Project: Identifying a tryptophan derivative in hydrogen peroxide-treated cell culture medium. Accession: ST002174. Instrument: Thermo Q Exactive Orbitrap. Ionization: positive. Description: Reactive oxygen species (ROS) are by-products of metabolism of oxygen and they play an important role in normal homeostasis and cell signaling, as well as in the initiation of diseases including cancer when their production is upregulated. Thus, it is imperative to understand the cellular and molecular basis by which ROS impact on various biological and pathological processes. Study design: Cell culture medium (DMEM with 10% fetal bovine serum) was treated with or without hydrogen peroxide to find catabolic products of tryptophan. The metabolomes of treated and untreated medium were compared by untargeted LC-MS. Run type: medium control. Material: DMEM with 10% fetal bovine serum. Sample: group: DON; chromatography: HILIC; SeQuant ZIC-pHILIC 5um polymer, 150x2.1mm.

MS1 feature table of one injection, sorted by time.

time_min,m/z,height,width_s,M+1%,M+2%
3.17,467.3470,7.9e4,10,-,-
3.20,340.2320,4.2e5,11,17,-
3.20,130.0321,4.2e5,18,-,-
3.20,220.1440,3.7e5,13,-,-
3.20,218.1382,3.5e5,11,-,-
3.20,224.0192,3.3e5,14,-,-
3.20,323.2055,2.9e5,11,-,-
3.20,192.1014,2.8e5,11,-,-
3.20,227.1271,2.4e5,23,-,-
3.20,234.1482,2.3e5,13,-,-
3.20,144.1017,1.8e5,11,-,-
3.20,204.1226,1.5e5,11,-,-
3.20,204.1015,1.3e5,11,-,-
3.20,349.2321,1.3e5,10,-,-
3.20,232.1327,9.4e4,25,-,-
3.20,194.1536,9.2e4,24,-,-
3.20,199.1436,8.0e4,24,-,-
3.23,98.0717,4.3e5,6,-,-
3.23,279.1695,3.7e5,10,-,-
3.23,213.2175,3.1e5,12,-,-
3.23,280.1745,2.8e5,18,-,-
3.23,263.1480,2.7e5,18,-,-
3.23,204.1378,2.6e5,16,-,-
3.23,124.0870,2.5e5,6,-,-
3.23,179.1275,2.5e5,9,-,-
3.23,101.0714,2.2e5,12,-,-
3.23,112.0872,2.1e5,8,-,-
3.23,277.1272,1.9e5,12,-,-
3.23,203.0844,1.9e5,9,-,-
3.23,89.0714,1.7e5,9,-,-
3.23,176.0704,1.6e5,10,-,-
3.23,158.0745,1.5e5,6,-,-
3.23,310.1850,1.1e5,14,-,-
3.23,237.0143,1.1e5,10,-,-
3.23,190.1221,1.1e5,9,-,-
3.23,450.3201,1.1e5,10,-,-
3.23,227.1383,9.8e4,15,-,-
3.23,218.0808,8.8e4,7,-,-
3.23,279.1331,8.5e4,6,-,-
3.23,131.0814,8.0e4,6,-,-
3.23,196.1540,8.0e4,11,-,-
3.23,90.0555,7.3e4,6,-,-
3.23,248.0732,7.2e4,8,-,-
3.23,302.3044,7.2e4,12,-,-
3.23,241.1900,7.1e4,6,-,-
3.25,294.1537,5.3e5,12,15,-
3.25,253.0455,2.3e5,14,-,-
3.25,207.1124,1.7e5,11,-,-
3.25,217.1178,1.5e5,9,-,-
3.25,115.0869,1.2e5,14,-,-
3.25,123.1169,1.2e5,28,-,-
3.25,374.2372,1.0e5,9,-,-
3.25,277.1637,1.0e5,9,-,-
3.25,237.1227,9.6e4,10,-,-
3.25,293.1586,9.0e4,9,-,-
3.25,103.0757,7.9e4,15,-,-
3.25,270.1263,7.5e4,6,-,-
3.25,187.1322,7.0e4,9,-,-
3.25,272.7726,6.5e4,9,-,-
3.27,343.2944,2.8e5,16,-,-
3.27,371.2532,1.8e5,13,-,-
3.27,243.1696,1.3e5,9,-,-
3.27,228.1047,1.3e5,13,-,-
3.27,312.2004,1.1e5,15,-,-
3.27,136.0868,9.7e4,9,-,-
3.27,182.1173,9.7e4,21,-,-
3.27,228.1158,8.5e4,9,-,-
3.27,179.1176,5.8e4,9,-,-
3.30,117.0912,2.8e5,9,-,-
3.30,247.1534,2.3e5,9,-,-
3.30,211.1226,2.1e5,13,-,-
3.30,190.0893,1.7e5,9,-,-
3.30,371.2266,1.7e5,9,-,-
3.30,186.0942,1.1e5,8,-,-
3.32,268.1745,5.3e5,13,-,-
3.32,230.1745,5.2e5,7,-,-
3.32,184.1077,4.9e5,9,-,-
3.32,167.1064,4.5e5,12,-,-
3.32,212.1640,4.0e5,7,-,-
3.32,135.1016,2.8e5,7,-,-
3.32,249.1325,2.7e5,10,-,-
3.32,266.1590,2.6e5,12,-,-
3.32,248.1273,2.6e5,8,-,-
3.32,256.0958,2.4e5,15,-,-
3.32,128.1070,2.4e5,12,-,-
3.32,256.7056,2.2e5,18,-,-
3.32,220.1326,2.0e5,25,-,-
3.32,330.2111,2.0e5,8,-,-
3.32,229.1177,1.5e5,7,-,-
3.32,182.0808,1.4e5,13,-,-
3.32,326.2161,1.3e5,6,-,-
3.32,121.1013,1.2e5,16,-,-
3.32,139.1116,1.1e5,25,-,-
3.32,252.2023,1.0e5,10,-,-
3.32,309.1897,9.5e4,8,-,-
3.32,114.0552,9.1e4,15,-,-
3.32,120.0809,7.7e4,11,-,-
3.32,109.0651,5.7e4,32,-,-
3.35,282.1901,3.9e5,11,-,-
3.35,185.1168,3.2e5,12,-,-
3.35,342.2378,3.2e5,10,-,-
3.35,197.1167,2.9e5,12,-,-
3.35,233.1377,2.7e5,7,-,-
3.35,215.1275,2.6e5,12,-,-
3.35,165.1118,2.5e5,7,-,-
3.35,206.0571,2.3e5,7,-,-
3.35,245.1375,2.2e5,8,-,-
3.35,109.1015,2.1e5,37,-,-
3.35,115.0756,2.0e5,25,-,-
3.35,155.1064,2.0e5,21,-,-
3.35,383.7331,1.9e5,13,-,-
3.35,697.8845,1.8e5,10,59,-
3.35,248.1485,1.8e5,8,-,-
3.35,111.1171,1.7e5,12,-,-
3.35,179.1064,1.6e5,33,-,-
3.35,276.1432,1.6e5,23,-,-
3.35,220.1537,1.5e5,12,-,-
3.35,366.1436,1.5e5,10,-,-
3.35,453.3423,1.5e5,7,-,-
3.35,348.3095,1.5e5,18,-,-
3.35,243.1220,1.5e5,12,-,-
3.35,158.1172,1.4e5,18,-,-
3.35,238.0347,1.4e5,13,-,-
3.35,257.1375,1.3e5,10,-,-
3.35,271.1758,1.3e5,13,-,-
3.35,244.1535,1.2e5,11,-,-
3.35,141.0908,1.1e5,22,-,-
3.35,198.1119,1.1e5,10,-,-
3.35,128.0705,1.1e5,15,-,-
3.35,170.1173,9.6e4,24,-,-
3.35,203.1388,9.3e4,13,-,-
3.35,236.1275,9.0e4,13,-,-
3.35,107.0858,9.0e4,21,-,-
3.35,151.1114,8.7e4,11,-,-
3.35,86.0969,7.5e4,27,-,-
3.35,210.1120,7.4e4,7,-,-
3.35,356.2780,7.2e4,10,-,-
3.35,183.1491,7.1e4,20,-,-
3.35,316.2220,7.0e4,9,-,-
3.38,251.1482,4.8e5,8,-,-
3.38,323.1689,4.4e5,8,-,-
3.38,300.2948,4.3e5,8,-,-
3.38,340.1953,4.1e5,7,-,-
3.38,201.1118,3.9e5,9,-,-
3.38,202.0856,3.8e5,7,-,-
3.38,180.0806,3.7e5,6,-,-
3.38,255.9512,3.6e5,6,-,-
3.38,222.1326,3.3e5,9,-,-
3.38,261.0684,3.2e5,7,-,-
3.38,198.1483,3.1e5,7,-,-
3.38,216.1589,3.1e5,7,-,-
3.38,239.3490,3.0e5,6,-,-
3.38,219.1223,3.0e5,10,-,-
3.38,229.1541,2.7e5,16,-,-
3.38,270.1535,2.7e5,7,-,-
3.38,402.2108,2.7e5,7,-,-
3.38,230.1491,2.6e5,7,-,-
3.38,234.1330,2.3e5,9,-,-
3.38,180.1015,2.2e5,19,-,-
3.38,236.1488,2.2e5,10,-,-
3.38,199.0959,2.2e5,9,-,-
3.38,272.1594,1.9e5,7,-,-
3.38,265.1283,1.8e5,8,-,-
3.38,281.1744,1.8e5,9,-,-
3.38,171.1013,1.8e5,15,-,-
3.38,305.1558,1.8e5,7,-,-
3.38,208.0963,1.7e5,12,-,-
3.38,213.1114,1.7e5,12,-,-
3.38,292.1747,1.7e5,10,-,-
3.38,328.2219,1.5e5,6,-,-
3.38,229.0856,1.5e5,13,-,-
3.38,189.1118,1.4e5,22,-,-
3.38,165.0907,1.4e5,21,-,-
3.38,111.0807,1.4e5,10,-,-
3.38,187.0961,1.3e5,12,-,-
3.38,232.1539,1.2e5,15,-,-
3.38,240.0831,1.2e5,12,-,-
3.38,153.0907,1.2e5,29,-,-
3.38,260.1485,1.2e5,26,-,-
3.38,185.1279,1.1e5,21,-,-
3.38,216.1224,1.1e5,8,-,-
3.38,199.1324,1.1e5,26,-,-
3.38,200.1276,1.0e5,24,-,-
3.38,125.0961,9.7e4,16,-,-
3.38,131.0702,9.6e4,16,-,-
3.38,257.1485,9.0e4,22,-,-
3.38,228.1229,8.6e4,9,-,-
3.38,219.1123,8.0e4,13,-,-
3.38,85.0653,7.6e4,15,-,-
3.38,218.0954,7.2e4,7,-,-
3.38,183.1125,7.1e4,9,-,-
3.38,225.1118,6.9e4,18,-,-
3.38,83.0497,6.6e4,16,-,-
3.42,195.0744,5.0e5,7,-,-
3.42,221.1379,3.5e5,15,-,-
3.42,176.0914,2.7e5,13,-,-
3.42,342.2629,2.6e5,9,-,-
3.42,224.1486,2.2e5,33,-,-
3.42,364.1956,2.0e5,7,-,-
3.42,125.0709,1.8e5,12,-,-
3.42,107.0495,1.6e5,12,-,-
3.42,151.1227,1.4e5,13,-,-
3.42,360.1330,1.3e5,7,-,-
3.42,111.0919,1.2e5,10,-,-
3.42,173.1282,1.2e5,14,-,-
3.42,196.0961,1.1e5,17,-,-
3.42,298.2730,1.1e5,27,-,-
3.42,310.2577,1.1e5,69,-,-
3.42,244.1648,1.1e5,19,-,-
3.42,220.0960,9.2e4,14,-,-
3.42,201.1594,7.0e4,34,-,-
3.44,184.1328,9.4e4,27,-,-
3.44,213.1228,8.4e4,17,-,-
3.44,226.1276,7.3e4,11,-,-
3.47,187.1436,5.2e5,16,16,-
3.47,186.1119,1.5e5,39,-,-
3.47,212.0383,1.1e5,19,-,-
3.47,161.0741,1.1e5,23,-,-
3.47,172.1158,8.4e4,31,-,-
3.50,212.0195,1.6e5,9,-,-
3.50,202.1542,7.3e4,21,-,-
3.50,88.3575,5.4e4,21,-,-
3.50,139.0863,5.0e4,21,-,-
3.52,307.1140,1.5e5,17,-,-
3.52,191.0910,1.0e5,16,-,-
3.52,194.3690,1.0e5,21,-,-
3.52,216.1338,9.8e4,22,-,-
3.52,160.1328,8.7e4,15,-,-
3.52,194.9309,7.1e4,19,-,-
3.52,203.2227,6.0e4,6,-,-
3.55,196.0749,3.1e5,22,-,-
3.55,134.0632,2.3e5,16,-,-
3.55,174.0909,1.2e5,14,-,-
3.55,148.0965,9.1e4,40,-,-
3.55,181.0644,6.8e4,9,-,-
3.55,192.0682,6.6e4,59,-,-
3.55,354.4081,6.1e4,28,-,-
3.55,151.0751,5.5e4,32,-,-
3.57,192.1225,3.6e5,24,-,-
3.57,174.1487,2.3e5,24,-,-
3.57,123.0404,2.2e5,35,-,-
3.57,166.0859,1.9e5,20,-,-
3.57,147.1125,1.5e5,24,-,-
3.57,215.9778,1.3e5,13,-,-
3.57,292.1069,1.3e5,15,-,-
3.57,166.0972,1.2e5,19,-,-
3.57,260.0188,1.1e5,9,-,-
3.57,150.0547,1.0e5,11,-,-
3.57,194.3750,9.7e4,16,-,-
3.57,133.1133,9.3e4,14,-,-
3.57,255.0885,9.1e4,21,-,-
3.57,290.1256,8.7e4,16,-,-
3.57,136.0868,8.6e4,13,-,-
3.57,216.0795,8.5e4,16,-,-
3.57,202.0861,8.4e4,13,-,-
3.57,235.0795,8.4e4,12,-,-
3.57,194.0804,8.2e4,6,-,-
3.57,301.1247,8.0e4,20,-,-
3.57,353.4315,6.7e4,28,-,-
3.57,747.6068,5.6e4,13,-,-
3.57,222.0038,5.4e4,9,-,-
3.59,300.9910,3.1e5,17,24,-
3.59,250.0502,2.2e5,27,-,-
3.59,207.1224,2.2e5,26,-,-
3.59,256.2505,2.0e5,14,-,-
3.59,213.1461,1.5e5,18,-,-
3.59,180.0809,9.7e4,5,-,-
3.59,233.0776,9.6e4,8,-,-
3.59,193.0942,8.5e4,27,-,-
3.59,105.0429,8.2e4,5,-,-
3.59,157.0835,5.8e4,9,-,-
3.59,72.0814,5.6e4,65,-,-
3.59,241.1035,5.5e4,19,-,-
3.59,115.0867,5.5e4,17,-,-
3.59,115.4054,4.6e4,28,-,-
3.61,190.0495,3.7e5,23,-,-
3.61,196.1748,3.4e5,22,-,-
3.61,246.2420,1.8e5,21,-,-
3.61,146.0597,1.3e5,15,-,-
3.61,195.8795,9.9e4,21,-,-
3.61,213.0909,9.5e4,18,-,-
3.61,331.9553,8.9e4,26,-,-
3.61,204.1226,8.8e4,25,-,-
3.61,904.7977,7.4e4,8,-,-
3.61,78.2680,4.8e4,16,-,-
3.61,115.4065,4.1e4,10,-,-
3.64,191.1384,1.9e5,25,-,-
3.64,136.0755,1.9e5,15,-,-
3.64,330.9475,1.5e5,58,-,-
3.64,221.6708,8.2e4,19,-,-
3.64,126.0661,7.4e4,24,-,-
3.66,195.0225,2.0e5,12,-,-
3.66,152.1278,1.9e5,16,-,-
3.66,355.3016,1.3e5,34,-,-
3.66,192.0653,9.7e4,30,-,-
3.66,194.7927,9.4e4,21,-,-
3.66,194.0365,8.6e4,13,-,-
3.66,217.1540,8.5e4,53,-,-
3.66,195.8733,7.8e4,18,-,-
3.66,363.1830,6.6e4,92,-,-
3.66,228.2316,6.6e4,15,-,-
3.66,194.9403,4.9e4,7,-,-
3.66,145.0649,4.6e4,12,-,-
3.68,354.1436,3.3e5,31,27,-
3.68,215.0697,3.2e5,14,-,-
3.68,268.1474,1.4e5,23,-,-
3.68,136.0214,1.2e5,22,-,-
3.68,184.1442,1.2e5,12,-,-
3.68,185.0802,8.1e4,30,-,-
3.68,148.0764,6.9e4,13,-,-
3.68,186.9390,6.3e4,21,-,-
3.68,171.0762,6.0e4,19,-,-
3.68,449.2204,5.6e4,14,-,-
3.68,100.5308,5.0e4,21,-,-
3.68,662.4983,4.9e4,19,-,-
3.68,171.1014,4.7e4,12,-,-
3.68,203.0814,4.5e4,10,-,-
3.70,187.1259,7.1e4,28,-,-
3.70,258.0728,7.1e4,27,-,-
3.70,215.1566,6.6e4,8,-,-
3.70,180.1590,5.1e4,18,-,-
3.70,75.1004,4.9e4,60,-,-
3.70,158.1173,4.7e4,13,-,-
3.70,124.0968,4.0e4,10,-,-
3.72,178.1071,2.8e5,21,-,-
3.72,189.1231,9.3e4,21,-,-
3.72,212.0391,7.9e4,13,-,-
3.72,133.0575,6.8e4,19,-,-
3.72,256.9287,6.1e4,6,-,-
3.72,904.7873,4.9e4,17,-,-
3.74,195.0590,2.2e5,14,-,-
3.74,298.3457,1.9e5,33,-,-
3.74,103.0869,1.6e5,16,-,-
3.74,111.0555,1.4e5,18,-,-
3.74,134.0711,9.0e4,14,-,-
3.74,200.1448,8.3e4,17,-,-
3.74,129.0658,7.7e4,27,-,-
3.74,227.1747,6.0e4,18,-,-
3.74,141.0656,5.9e4,19,-,-
3.74,176.1276,5.6e4,18,-,-
3.74,128.1070,5.6e4,12,-,-
3.74,169.1330,5.4e4,26,-,-
3.74,277.1788,4.5e4,23,-,-
3.74,143.0894,4.3e4,16,-,-
3.74,140.0704,4.1e4,46,-,-
3.76,247.0527,6.5e4,43,-,-
3.76,129.1021,5.4e4,37,-,-
3.76,193.1069,5.0e4,25,-,-
3.76,160.0386,4.9e4,12,-,-
3.76,198.1116,4.6e4,8,-,-
3.79,152.0162,4.7e5,10,-,-
3.79,166.0652,2.5e5,31,-,-
3.79,195.2722,1.8e5,25,-,-
3.79,141.1021,9.1e4,25,-,-
3.79,191.0914,7.7e4,18,-,-
3.79,183.0917,7.7e4,14,-,-
3.79,187.1076,7.5e4,17,-,-
3.79,124.0757,5.7e4,21,-,-
3.79,271.1754,5.4e4,16,-,-
3.79,182.0919,5.0e4,12,-,-
3.81,221.1690,2.2e5,35,-,-
3.81,208.1172,1.7e5,22,-,-
3.81,176.0704,1.2e5,9,-,-
3.81,206.1381,9.0e4,31,-,-
3.81,304.9144,6.7e4,21,-,-
3.81,400.2430,6.7e4,51,-,-
3.81,173.0805,6.4e4,6,-,-
3.81,85.0765,6.2e4,21,-,-
3.81,154.0972,5.9e4,25,-,-
3.81,126.0913,5.0e4,31,-,-
3.81,271.2370,4.4e4,25,-,-
3.81,302.3043,4.3e4,37,-,-
3.83,257.0985,2.4e5,28,-,-
3.83,223.9489,2.4e5,30,-,-
3.83,151.1292,2.2e5,9,-,-
3.83,143.0814,1.8e5,18,-,-
3.83,225.9471,1.0e5,30,-,-
3.83,154.0859,7.7e4,27,-,-
3.83,534.2531,7.5e4,26,-,-
3.89,151.0617,4.8e5,9,-,-
3.91,243.0868,1.7e5,21,-,-
3.91,144.1017,7.9e4,32,-,-
3.91,146.0809,7.2e4,22,-,-
3.91,130.0651,4.4e4,13,-,-
3.94,235.0972,5.0e4,9,-,-
3.96,167.9935,4.4e5,10,-,-
3.96,270.3145,2.4e5,33,16,-
3.96,138.0912,1.1e5,19,-,-
3.96,270.9408,8.1e4,10,-,-
3.96,158.0811,6.2e4,30,-,-
3.96,157.1698,5.6e4,31,-,-
3.98,168.1618,4.0e5,10,6,-
3.98,169.0757,8.5e4,13,-,-
3.98,170.0920,7.4e4,19,-,-
3.98,304.9145,6.4e4,37,-,-
3.98,332.9632,6.1e4,12,-,-
3.98,135.1167,5.6e4,8,-,-
3.98,282.1091,5.2e4,33,-,-
3.98,130.1128,5.0e4,18,-,-
3.98,169.9891,4.7e4,8,-,-
